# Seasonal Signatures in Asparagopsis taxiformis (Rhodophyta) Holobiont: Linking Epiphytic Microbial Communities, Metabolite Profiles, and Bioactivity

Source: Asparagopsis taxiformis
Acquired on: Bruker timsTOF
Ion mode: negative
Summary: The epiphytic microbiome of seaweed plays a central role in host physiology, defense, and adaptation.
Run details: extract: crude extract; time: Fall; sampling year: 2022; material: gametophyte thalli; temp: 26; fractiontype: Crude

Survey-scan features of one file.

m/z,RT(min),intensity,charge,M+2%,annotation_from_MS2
329.2886,9.03,6.6e4,1,-,
493.3360,9.03,3.0e4,1,-,
284.2601,9.03,8.1e3,1,-,
690.2840,9.06,2.2e4,-,-,
811.4668,9.06,3.9e3,1,-,
443.2425,9.08,3.1e4,1,44,
355.0569,9.08,6.4e3,-,-,
658.2782,9.08,5.0e3,1,-,
672.2939,9.11,3.9e3,1,-,
407.2657,9.14,8.4e4,-,-,
658.9887,9.14,5.2e3,-,-,
126.9051,9.16,5.6e5,-,-,
172.9106,9.16,2.3e4,-,-,
563.3991,9.16,1.2e4,1,-,
409.2651,9.16,9.6e3,1,-,
604.4619,9.16,7.8e3,-,-,
656.9909,9.16,7.3e3,-,-,
676.2719,9.16,7.2e3,-,-,
331.0570,9.16,4.6e3,-,-,
983.4046,9.16,4.0e3,1,-,
281.2491,9.20,5.2e5,1,3,
787.4678,9.20,1.5e4,1,-,
611.5449,9.20,1.0e4,1,-,
459.2755,9.20,8.8e3,-,-,
604.4262,9.20,7.1e3,-,-,
869.5085,9.20,4.2e3,-,-,
737.4521,9.23,1.1e5,1,-,
295.2646,9.23,1.6e4,1,-,
468.2893,9.25,7.3e3,1,-,
516.2885,9.25,6.4e3,1,-,
680.3183,9.25,6.3e3,-,-,
763.4669,9.28,5.6e4,1,14,
695.3124,9.28,1.4e4,-,-,
681.2973,9.28,9.3e3,-,-,
666.3030,9.28,4.1e3,-,-,
640.3031,9.28,3.9e3,-,-,
269.2490,9.31,7.9e4,1,2,
686.3089,9.31,7.6e4,1,6,
700.3248,9.31,4.3e4,1,6,
288.7789,9.31,2.4e4,-,-,
782.8879,9.31,9.6e3,-,-,
813.4823,9.31,8.0e3,1,-,
134.8948,9.31,7.8e3,-,-,
818.8632,9.31,7.7e3,-,-,
290.7758,9.31,7.6e3,-,-,
784.8846,9.31,6.2e3,-,-,
843.3937,9.31,4.4e3,-,-,
408.2679,9.35,2.5e4,-,-,
820.8609,9.35,7.1e3,-,-,
574.4518,9.35,6.6e3,-,-,
910.7988,9.35,4.4e3,-,-,
845.3920,9.35,3.9e3,-,-,
307.2646,9.38,2.4e4,1,-,
577.4145,9.38,1.6e4,1,12,
789.4827,9.38,1.5e4,1,-,
997.4223,9.38,6.2e3,1,-,
589.4149,9.38,5.6e3,-,-,
467.2869,9.40,2.3e4,-,-,
618.4416,9.40,6.7e3,-,-,
839.4985,9.43,2.1e5,1,18,
453.2712,9.49,2.5e4,1,-,
561.4199,9.49,1.0e4,-,-,
591.4304,9.52,4.4e4,1,-,
1001.3710,9.52,1.6e4,1,45,
547.4060,9.52,9.2e3,-,-,
691.4553,9.52,5.0e3,-,-,
815.4984,9.52,5.0e3,-,-,
949.4212,9.55,9.8e3,-,-,
765.4831,9.58,1.4e6,1,14,
242.1767,9.58,2.5e4,1,-,
543.4423,9.58,1.4e4,1,9,
658.2780,9.61,2.4e4,1,-,
672.2939,9.61,8.7e3,-,-,
791.4987,9.64,1.3e5,1,15,
841.5137,9.64,3.8e4,1,18,
575.4358,9.64,2.4e4,1,-,
157.1236,9.67,1.5e4,-,-,
953.3712,9.67,1.0e4,-,-,
600.4675,9.67,5.8e3,1,-,
720.2952,9.67,4.4e3,-,-,
561.4200,9.70,1.6e4,1,-,
295.2648,9.73,1.3e5,1,2,
625.5609,9.73,3.8e3,-,-,
605.4461,9.76,1.0e4,1,-,
779.4990,9.79,2.0e4,1,-,
616.4623,9.81,6.1e3,-,-,
575.4357,9.84,5.0e4,1,-,
216.8332,9.84,4.4e3,-,-,
658.2776,9.91,3.7e4,1,-,
672.2936,9.91,1.4e4,1,-,
676.2789,9.91,1.0e4,1,38,
680.3184,9.91,4.2e3,1,-,
405.0374,9.91,4.1e3,-,-,
283.2645,9.94,5.7e5,1,2,
686.3089,9.94,2.9e5,1,6,
700.3244,9.94,1.0e5,1,5,C37H43FN7O6-
516.2886,9.94,1.8e4,1,-,
640.3035,9.94,1.4e4,1,-,
613.5597,9.94,1.3e4,1,-,
693.4713,9.94,1.2e4,1,-,
